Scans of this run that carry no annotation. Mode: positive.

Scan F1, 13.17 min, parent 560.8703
peakList = [(200.954,108),(208.977,102),(220.930,234),(225.040,140),(225.054,636),(226.052,119),(226.951,1000),(234.932,124),(242.974,137),(247.043,116),(258.972,132),(288.919,879),(327.007,132),(327.018,172),(336.805,159),(340.927,102),(354.897,210),(356.901,267),(361.029,240),(397.004,127),(404.914,124),(423.882,140),(424.900,251),(430.914,189),(437.187,121),(440.927,108),(480.268,102),(489.803,140)]

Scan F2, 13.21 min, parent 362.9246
peakList = [(199.018,52),(199.129,61),(199.890,61),(208.884,55),(214.140,52),(219.011,75),(220.888,66),(220.936,50),(225.052,433),(226.952,1000),(226.977,68),(227.073,84),(227.914,66),(227.955,132),(228.951,57),(240.159,68),(250.928,68),(257.044,61),(262.924,66),(267.901,61),(269.882,57),(277.903,59),(282.085,64),(291.279,64),(292.911,52),(302.935,68),(326.944,68),(361.334,61)]

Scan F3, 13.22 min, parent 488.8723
peakList = [(198.957,222),(200.954,242),(216.923,700),(216.953,184),(225.051,396),(225.063,208),(225.076,106),(226.953,1000),(226.984,184),(227.944,147),(243.941,102),(256.027,102),(256.958,119),(265.913,126),(284.907,177),(284.952,154),(296.799,102),(305.946,102),(307.868,113),(327.010,116),(363.006,126),(415.322,113),(423.017,126),(423.178,113),(428.878,113),(429.363,109),(430.833,113),(457.068,177)]

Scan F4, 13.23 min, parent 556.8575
peakList = [(194.935,92),(198.954,81),(200.958,219),(225.055,551),(226.951,1000),(227.952,108),(270.957,85),(284.883,78),(284.949,136),(284.960,99),(286.915,111),(288.905,71),(288.926,186),(294.941,78),(315.036,76),(336.804,78),(350.885,85),(352.889,193),(352.910,115),(352.940,88),(361.033,133),(362.925,154),(371.217,71),(371.233,102),(420.886,111),(420.980,81),(423.003,122),(424.999,122)]

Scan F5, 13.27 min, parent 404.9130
peakList = [(198.975,146),(200.954,1000),(200.975,168),(200.995,189),(218.967,146),(220.934,178),(225.050,270),(225.161,146),(232.959,168),(236.178,141),(242.923,146),(279.920,178),(283.020,168),(283.262,151),(311.032,443),(312.076,173),(319.992,162),(323.028,151),(336.911,151),(337.043,146),(339.053,189),(357.040,157),(366.737,141),(367.312,162),(373.990,151),(378.039,157),(379.046,141),(403.209,141)]

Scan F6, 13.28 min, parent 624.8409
peakList = [(200.952,136),(216.924,125),(216.927,111),(216.941,85),(225.050,158),(225.058,165),(226.951,1000),(226.970,175),(247.952,80),(254.890,74),(288.925,93),(294.936,90),(301.206,63),(322.960,80),(331.013,71),(350.852,74),(352.884,82),(352.914,80),(361.025,87),(362.927,66),(369.002,71),(377.006,66),(418.875,77),(420.888,260),(420.925,111),(441.024,91),(488.882,105),(570.393,80)]

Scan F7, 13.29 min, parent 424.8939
peakList = [(203.070,164),(220.935,128),(226.957,67),(239.149,123),(245.072,31),(245.119,1000),(246.124,132),(247.113,31),(263.133,39),(288.921,135)]

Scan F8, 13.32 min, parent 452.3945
peakList = [(196.116,145),(198.956,145),(200.948,315),(201.125,150),(211.933,150),(225.052,245),(226.953,270),(226.977,285),(239.151,1000),(239.176,460),(240.154,145),(246.946,440),(248.941,180),(249.833,150),(253.949,165),(256.961,145),(260.921,250),(267.093,160),(283.934,165),(290.923,150),(305.141,175),(309.668,155),(315.197,275),(328.913,245),(331.921,245),(342.877,150),(362.922,165),(408.918,150)]

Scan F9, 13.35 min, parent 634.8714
peakList = [(200.953,63),(204.054,33),(225.052,201),(226.055,33),(226.950,1000),(227.953,39),(244.998,40),(247.027,51),(249.896,39),(254.967,37),(263.224,37),(293.055,36),(294.931,100),(300.899,52),(349.239,34),(361.027,163),(361.051,53),(362.031,40),(362.923,561),(371.033,34),(430.910,425),(430.942,55),(431.904,48),(438.877,39),(498.894,95),(498.905,62),(522.939,45),(633.229,36)]

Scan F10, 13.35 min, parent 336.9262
peakList = [(195.161,170),(198.181,185),(200.871,170),(200.952,355),(201.093,200),(203.927,178),(207.212,141),(209.200,148),(223.226,237),(225.051,1000),(226.168,193),(236.927,178),(245.119,452),(245.193,126),(246.117,185),(247.128,170),(251.902,170),(254.269,252),(254.962,200),(268.117,207),(269.977,252),(277.173,163),(279.093,170),(294.827,207),(311.057,215),(320.189,163),(323.140,170),(335.216,296)]

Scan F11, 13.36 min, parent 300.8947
peakList = [(194.990,117),(204.940,241),(217.103,186),(232.107,103),(235.055,159),(236.882,207),(237.193,138),(239.140,152),(245.120,1000),(245.145,145),(245.159,166),(253.215,214),(254.894,386),(254.905,310),(258.984,193),(263.132,193),(266.150,179),(283.178,221),(283.220,200),(285.239,138),(286.173,214),(288.129,152),(299.209,159)]

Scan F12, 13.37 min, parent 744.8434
peakList = [(198.960,192),(200.952,645),(216.924,267),(220.924,102),(225.055,147),(226.952,1000),(226.968,197),(227.948,100),(253.946,102),(288.921,115),(290.894,88),(311.944,105),(337.930,96),(361.014,96),(361.037,92),(362.926,286),(395.011,115),(424.888,94),(430.918,109),(472.892,248),(472.919,81),(511.332,96),(511.972,102),(512.889,79),(540.897,85),(540.917,92),(660.882,85),(685.434,98)]

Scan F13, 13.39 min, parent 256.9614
peakList = [(196.006,727),(198.962,818),(201.777,697),(203.938,879),(213.138,909),(215.954,576),(221.111,940),(226.177,1000),(227.071,879),(241.135,454),(243.888,394),(255.114,758),(255.204,849)]

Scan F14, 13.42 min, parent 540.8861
peakList = [(200.955,406),(200.994,94),(203.097,70),(216.924,137),(225.049,199),(225.135,72),(226.947,753),(247.031,227),(272.951,102),(288.919,205),(311.048,122),(318.285,74),(327.200,335),(335.027,102),(336.927,1000),(336.932,791),(351.011,84),(352.897,118),(354.814,78),(394.966,92),(403.014,108),(404.849,76),(404.908,124),(404.919,106),(449.907,76),(453.939,72),(471.017,78),(471.795,98)]

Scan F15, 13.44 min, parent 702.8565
peakList = [(198.957,55),(200.958,81),(216.915,35),(225.052,136),(226.055,71),(226.952,1000),(226.976,68),(234.892,34),(246.945,59),(280.900,39),(288.922,44),(294.936,94),(316.864,37),(361.011,35),(361.023,39),(362.914,199),(362.925,149),(371.158,43),(406.966,43),(415.866,35),(430.918,423),(431.909,97),(498.901,138),(540.926,37),(566.888,102),(566.921,44),(634.873,48),(653.995,36)]

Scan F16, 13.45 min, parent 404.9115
peakList = [(200.953,1000),(200.980,97),(201.106,81),(221.173,84),(225.049,112),(225.092,81),(225.115,122),(226.947,191),(239.080,88),(251.105,88),(257.904,84),(262.864,100),(266.200,88),(267.099,303),(267.924,197),(267.987,81),(268.102,181),(269.990,84),(270.801,97),(281.248,84),(282.137,91),(284.947,84),(295.242,103),(302.919,81),(304.964,116),(334.950,162),(346.145,106),(402.124,81)]

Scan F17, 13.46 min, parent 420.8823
peakList = [(200.952,94),(216.891,88),(216.923,794),(216.947,94),(217.008,94),(218.918,109),(218.940,82),(220.943,94),(225.059,157),(226.953,1000),(229.008,91),(238.919,79),(239.149,236),(285.102,136),(291.950,106),(296.947,82),(300.925,82),(309.003,91),(317.960,85),(322.966,193),(340.811,91),(348.287,97),(353.932,118),(361.040,91),(363.182,151),(364.267,91),(384.925,97),(419.297,100)]

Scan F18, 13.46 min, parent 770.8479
peakList = [(198.955,73),(225.052,71),(226.953,1000),(226.974,67),(226.980,68),(227.952,63),(242.925,40),(242.940,40),(243.940,49),(268.105,49),(284.952,46),(288.921,67),(350.915,40),(361.017,38),(362.922,100),(362.938,36),(388.870,54),(430.910,118),(430.966,44),(472.918,39),(498.844,44),(498.898,165),(566.896,128),(592.824,37),(634.869,55),(702.863,38),(704.781,36),(768.697,42)]

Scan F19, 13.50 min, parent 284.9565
peakList = [(196.036,199),(199.038,191),(206.946,137),(210.169,206),(213.129,221),(213.959,122),(216.918,260),(216.929,191),(218.938,283),(220.138,99),(225.057,214),(228.076,176),(236.284,99),(236.931,191),(240.959,99),(241.094,153),(243.140,206),(244.110,168),(245.113,214),(248.097,183),(250.179,206),(251.180,1000),(251.200,176),(254.142,191),(269.173,199),(270.211,145),(273.933,99),(283.151,137)]

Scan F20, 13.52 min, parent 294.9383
peakList = [(194.870,102),(201.056,99),(202.156,99),(203.060,230),(208.882,113),(209.079,99),(213.959,77),(219.165,66),(221.988,106),(225.054,442),(225.071,168),(226.896,88),(226.950,1000),(226.986,106),(227.914,44),(227.951,88),(228.958,146),(234.194,91),(249.200,66),(250.933,117),(264.283,128),(266.893,58),(269.135,73),(277.201,106),(293.205,128),(293.289,73)]

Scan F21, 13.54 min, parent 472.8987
peakList = [(195.010,57),(200.951,1000),(200.980,53),(201.981,57),(202.959,81),(205.104,56),(208.882,65),(216.929,56),(225.047,119),(225.059,111),(225.073,53),(225.883,48),(226.055,48),(226.894,49),(226.949,492),(227.951,49),(266.918,49),(270.981,115),(272.942,62),(285.813,48),(311.039,72),(327.057,64),(336.930,269),(368.910,59),(377.236,49),(378.916,57),(454.947,57),(470.321,78)]

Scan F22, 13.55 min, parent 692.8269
peakList = [(198.958,81),(200.949,84),(216.919,216),(218.924,135),(225.048,307),(226.953,1000),(227.952,122),(232.911,71),(234.925,76),(261.184,74),(288.924,112),(327.016,97),(336.946,71),(354.883,83),(354.983,90),(361.027,126),(362.926,286),(384.972,76),(404.904,81),(420.885,217),(420.946,79),(420.972,116),(430.915,119),(440.978,78),(469.321,141),(488.875,97),(525.075,72),(556.865,141)]

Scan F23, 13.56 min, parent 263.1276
peakList = [(201.023,174),(203.066,750),(203.074,1000),(204.075,644),(207.096,189),(207.215,99),(215.039,189),(216.075,114),(223.100,227),(227.960,114),(231.021,295),(231.037,485),(235.207,235),(246.018,114),(247.066,91)]

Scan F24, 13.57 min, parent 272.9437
peakList = [(197.058,177),(198.999,169),(202.082,191),(206.754,118),(207.100,184),(214.943,140),(216.109,206),(216.920,243),(219.217,132),(225.052,1000),(227.023,132),(229.235,206),(237.181,154),(241.113,213),(244.984,177),(255.173,206),(256.269,169),(257.084,110),(270.287,140),(271.146,177),(271.211,140),(271.277,191)]

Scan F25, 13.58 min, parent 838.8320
peakList = [(200.954,31),(216.920,36),(226.951,1000),(242.931,54),(362.928,135),(362.949,63),(430.908,157),(494.007,32),(498.903,60),(564.999,40),(566.882,83),(702.858,115),(838.833,33)]

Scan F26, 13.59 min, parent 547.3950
peakList = [(198.960,74),(203.074,81),(225.049,164),(225.071,74),(226.950,499),(256.965,76),(274.961,61),(305.139,1000),(306.144,253),(307.144,96),(323.149,281),(323.163,227),(324.156,97),(336.796,70),(346.893,61),(353.027,85),(361.031,68),(362.923,110),(410.869,65),(419.346,111),(426.893,65),(453.785,73),(472.789,88),(472.919,64),(478.951,62),(479.230,119),(522.065,78),(545.491,61)]

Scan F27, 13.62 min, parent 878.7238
peakList = [(200.955,54),(225.050,44),(226.951,448),(226.968,118),(227.949,43),(242.924,102),(336.931,47),(361.024,56),(362.927,97),(498.894,60),(554.956,40),(575.497,331),(576.505,82),(577.508,65),(578.517,46),(597.487,176),(597.517,53),(598.486,119),(599.085,42),(599.491,205),(599.507,111),(600.515,51),(621.480,113),(622.505,52),(644.867,48),(876.631,46),(876.671,46),(878.729,1000)]

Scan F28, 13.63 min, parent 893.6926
peakList = [(216.925,57),(218.917,44),(226.950,625),(226.971,45),(270.040,28),(288.926,39),(294.933,35),(336.922,30),(361.014,35),(361.029,56),(362.928,81),(368.876,39),(420.891,45),(424.900,38),(430.915,102),(499.906,28),(519.888,28),(520.163,35),(530.814,29),(566.889,47),(574.936,39),(599.486,31),(599.508,31),(607.130,28),(690.927,37),(782.915,29),(802.396,29),(893.699,1000)]

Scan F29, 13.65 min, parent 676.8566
peakList = [(200.952,826),(200.980,211),(216.922,142),(218.918,126),(225.053,254),(226.952,1000),(247.076,104),(267.102,104),(272.944,115),(311.034,104),(336.930,340),(362.916,115),(362.932,297),(362.995,166),(377.078,104),(402.914,131),(404.915,420),(405.904,104),(406.958,171),(430.907,313),(472.911,388),(495.264,131),(540.883,195),(542.959,131),(543.983,147),(564.985,110),(566.898,136),(663.458,259)]

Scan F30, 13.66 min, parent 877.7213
peakList = [(200.954,18),(226.952,116),(239.238,14),(256.964,18),(263.236,29),(303.229,14),(430.918,20),(575.500,125),(576.505,73),(576.549,13),(577.513,52),(597.483,106),(597.547,15),(598.486,43),(598.491,50),(598.518,22),(599.504,51),(600.508,46),(601.496,28),(601.513,27),(621.470,40),(621.500,35),(622.494,21),(873.779,20),(874.790,46),(875.766,21),(875.798,35),(877.729,1000)]

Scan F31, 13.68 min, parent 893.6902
peakList = [(200.954,21),(216.922,13),(226.952,211),(226.977,14),(227.204,11),(229.013,9),(242.918,20),(310.949,9),(336.916,10),(361.031,12),(362.927,33),(378.895,16),(383.005,11),(390.944,10),(415.005,10),(420.886,24),(430.912,20),(490.877,9),(498.900,11),(503.980,10),(510.026,13),(532.629,9),(547.803,10),(691.699,9),(822.831,9),(830.971,9),(864.275,9),(893.700,1000)]

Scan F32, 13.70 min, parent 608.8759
peakList = [(200.953,442),(216.926,94),(225.055,270),(225.092,90),(226.951,1000),(265.041,92),(267.095,92),(306.895,94),(309.284,76),(311.040,102),(335.027,89),(336.931,423),(336.950,122),(352.899,71),(361.020,86),(361.024,113),(362.927,118),(387.987,76),(404.914,521),(404.930,102),(406.952,79),(416.872,99),(472.886,99),(472.905,260),(478.897,76),(518.052,72),(538.884,82),(540.903,201)]

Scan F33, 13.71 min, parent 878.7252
peakList = [(200.953,13),(226.952,122),(239.237,27),(263.237,45),(288.925,12),(303.218,11),(362.930,24),(575.499,225),(576.506,96),(576.576,15),(577.504,34),(577.523,24),(578.519,15),(597.485,208),(597.521,19),(597.545,20),(598.485,81),(599.502,91),(600.508,53),(600.534,22),(601.511,17),(621.475,84),(621.492,87),(622.494,62),(874.782,19),(875.779,23),(876.796,20),(878.733,1000)]

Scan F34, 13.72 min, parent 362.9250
peakList = [(194.973,95),(204.890,115),(213.124,111),(218.872,115),(224.883,95),(225.050,571),(226.052,226),(226.951,1000),(226.975,182),(227.050,107),(228.173,99),(228.932,103),(230.089,103),(232.982,95),(234.886,115),(244.965,99),(245.118,87),(246.933,99),(263.097,119),(293.155,103),(294.890,111),(299.145,87),(303.050,127),(321.000,119),(324.079,167),(330.716,107),(345.319,87),(360.325,91)]

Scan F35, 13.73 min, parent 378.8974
peakList = [(195.124,1000),(198.982,138),(202.079,149),(203.136,154),(207.131,169),(208.888,174),(218.927,174),(225.063,251),(227.988,144),(229.950,144),(232.078,246),(232.090,169),(236.877,149),(239.199,138),(240.880,144),(242.029,159),(251.049,169),(251.093,144),(253.856,138),(254.883,190),(254.948,185),(262.916,154),(262.996,174),(276.932,159),(310.026,154),(316.973,164),(322.942,205),(333.048,261)]

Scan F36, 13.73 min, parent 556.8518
peakList = [(200.955,206),(216.920,382),(218.918,83),(221.129,90),(225.051,278),(226.951,1000),(227.026,78),(228.954,93),(232.900,90),(257.261,105),(272.939,114),(282.899,80),(284.954,129),(294.939,170),(304.966,77),(305.057,82),(311.035,72),(327.015,82),(328.020,75),(334.927,80),(350.995,204),(352.897,278),(352.929,95),(362.922,119),(371.232,317),(372.224,149),(420.885,141),(422.993,96)]

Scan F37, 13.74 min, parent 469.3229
peakList = [(199.053,57),(200.954,106),(216.931,59),(217.134,56),(225.055,74),(226.952,164),(236.876,115),(245.119,1000),(245.155,185),(246.120,277),(260.060,57),(262.917,169),(265.787,61),(275.255,57),(283.176,331),(283.215,70),(284.178,90),(284.195,72),(284.221,59),(294.920,79),(296.810,74),(310.950,64),(311.030,62),(332.944,57),(334.027,80),(336.937,103),(368.883,57),(469.329,334)]

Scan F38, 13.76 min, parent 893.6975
peakList = [(198.953,13),(198.961,16),(200.954,16),(216.927,12),(225.055,11),(226.951,203),(227.956,10),(242.921,12),(243.926,8),(267.925,11),(270.977,11),(274.944,10),(282.883,9),(284.996,13),(288.922,22),(315.018,12),(362.924,16),(378.900,15),(406.828,9),(430.914,22),(469.706,8),(488.868,18),(532.040,9),(702.856,15),(771.096,9),(781.932,11),(825.319,10),(893.698,1000)]

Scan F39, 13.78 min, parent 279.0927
peakList = [(197.015,12),(199.029,14),(199.046,14),(201.049,141),(201.090,32),(202.997,15),(203.069,50),(204.005,15),(206.138,12),(208.977,9),(210.989,14),(211.002,12),(213.062,14),(213.918,13),(216.003,8),(216.938,8),(219.054,116),(219.074,19),(219.092,15),(220.063,46),(221.150,30),(228.184,11),(245.193,17),(246.083,11),(250.176,31),(262.214,19),(263.197,15),(279.094,1000)]

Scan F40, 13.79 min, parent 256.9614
peakList = [(204.923,580),(211.147,935),(212.872,1000),(213.071,387),(215.044,838),(223.169,613),(224.101,903),(228.946,580),(239.180,935),(239.196,774),(240.909,355),(241.218,806),(242.208,871),(244.080,419),(245.097,903),(255.045,452),(255.126,838)]

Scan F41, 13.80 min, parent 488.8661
peakList = [(195.084,94),(200.951,134),(213.106,97),(216.911,171),(216.925,345),(218.921,197),(226.951,1000),(233.150,88),(243.945,88),(266.900,100),(266.925,94),(275.895,85),(284.906,145),(284.959,168),(290.827,85),(313.917,88),(352.887,219),(354.914,134),(355.261,88),(361.007,148),(361.036,148),(380.857,91),(387.982,88),(395.003,88),(413.381,91),(430.887,88),(430.918,94),(444.994,120)]

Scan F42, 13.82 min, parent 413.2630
peakList = [(195.116,116),(196.921,116),(198.127,127),(198.973,109),(211.984,116),(216.920,131),(220.932,135),(225.054,262),(226.950,1000),(226.981,124),(231.065,124),(239.940,127),(242.873,124),(262.931,206),(274.883,198),(277.081,109),(277.913,112),(295.908,112),(296.976,127),(299.235,120),(301.144,154),(323.105,112),(324.190,120),(343.115,109),(345.073,161),(395.366,161),(396.381,154),(413.269,937)]

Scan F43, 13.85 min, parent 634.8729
peakList = [(198.955,41),(200.952,51),(220.939,54),(225.054,351),(226.951,1000),(226.971,128),(236.910,75),(236.921,57),(242.929,50),(265.048,62),(294.914,41),(294.941,81),(311.043,45),(356.910,41),(361.027,122),(362.926,632),(362.974,56),(363.931,79),(370.869,57),(405.978,43),(414.267,45),(430.914,292),(430.948,40),(450.989,47),(498.904,164),(500.860,40),(518.979,42),(566.872,61)]

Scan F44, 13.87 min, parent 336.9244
peakList = [(195.837,194),(195.878,222),(198.936,259),(200.959,583),(202.853,269),(208.879,296),(216.859,296),(218.902,213),(219.827,194),(222.863,231),(225.052,537),(234.937,194),(235.144,213),(243.026,222),(245.119,1000),(251.047,204),(254.127,222),(254.967,204),(255.138,213),(260.976,241),(267.098,491),(278.899,213),(282.283,315),(301.876,278),(302.179,306),(303.282,278),(324.954,269),(329.045,324)]

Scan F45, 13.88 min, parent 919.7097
peakList = [(200.943,59),(200.955,94),(216.920,110),(225.046,44),(226.951,1000),(226.979,61),(227.001,66),(242.932,108),(270.983,58),(284.986,50),(294.971,47),(297.878,50),(310.183,48),(336.929,104),(339.933,46),(342.118,50),(362.931,184),(424.900,62),(430.908,54),(430.920,66),(460.909,66),(554.976,66),(664.629,59),(804.865,51),(873.425,46),(873.932,46),(900.313,50),(919.719,930)]

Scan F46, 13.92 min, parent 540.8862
peakList = [(200.951,727),(200.978,67),(203.069,57),(216.937,52),(225.055,216),(226.060,63),(226.951,564),(267.097,165),(268.938,108),(284.952,83),(288.935,62),(298.947,54),(327.202,94),(328.205,59),(335.089,63),(336.925,1000),(336.953,115),(337.958,65),(352.901,58),(357.044,70),(361.030,80),(364.040,55),(379.029,67),(382.912,58),(403.072,111),(404.911,286),(442.946,63),(469.804,83)]

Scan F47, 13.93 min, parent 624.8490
peakList = [(200.949,77),(216.925,165),(218.917,206),(220.932,99),(220.953,77),(224.929,93),(225.052,486),(226.056,83),(226.951,1000),(238.934,97),(284.956,118),(288.917,147),(293.042,81),(307.037,105),(322.958,85),(334.931,83),(335.025,78),(336.927,107),(352.890,155),(352.915,112),(361.021,101),(362.942,120),(379.015,99),(418.981,115),(420.894,197),(430.918,145),(569.370,105),(570.391,81)]

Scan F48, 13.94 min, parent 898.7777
peakList = [(200.962,40),(216.924,47),(218.917,46),(225.052,39),(226.952,786),(226.977,49),(263.237,146),(265.253,51),(294.938,69),(337.277,100),(361.025,84),(361.030,55),(362.923,131),(362.938,58),(430.917,109),(599.504,469),(600.486,46),(600.511,183),(600.532,62),(601.518,1000),(601.563,87),(602.520,293),(602.556,67),(602.624,42),(603.525,47),(623.498,42),(881.755,57),(898.772,554)]

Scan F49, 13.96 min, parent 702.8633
peakList = [(200.957,120),(216.935,57),(225.051,140),(226.950,1000),(227.953,120),(228.956,95),(242.933,47),(267.103,82),(269.965,58),(284.952,86),(288.924,63),(294.945,123),(300.898,86),(342.983,52),(361.028,130),(362.931,323),(418.940,50),(430.913,848),(430.963,65),(432.916,65),(498.903,221),(524.942,59),(566.893,190),(572.632,49),(591.020,54),(614.806,57),(634.893,48),(673.617,48)]

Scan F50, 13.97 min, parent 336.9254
peakList = [(199.046,222),(200.947,151),(201.975,222),(203.060,278),(212.115,167),(214.194,206),(216.924,246),(225.053,1000),(230.872,190),(236.941,198),(245.118,778),(245.137,182),(247.860,214),(254.882,190),(267.098,198),(267.115,238),(274.861,175),(278.906,190),(279.090,198),(280.924,198),(285.220,135),(295.056,135),(303.037,254),(305.143,222),(311.189,167),(322.912,143),(323.372,143),(326.988,135)]

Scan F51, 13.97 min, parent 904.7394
peakList = [(219.020,53),(225.053,65),(226.951,1000),(226.968,152),(226.977,81),(227.954,93),(242.925,164),(288.923,84),(335.928,56),(361.026,58),(361.058,52),(362.928,285),(420.880,56),(430.909,341),(599.509,49),(600.511,56),(601.500,150),(601.521,61),(608.893,49),(621.471,60),(621.478,109),(621.485,77),(622.503,77),(623.493,202),(624.503,51),(760.594,53),(901.794,55),(904.740,788)]
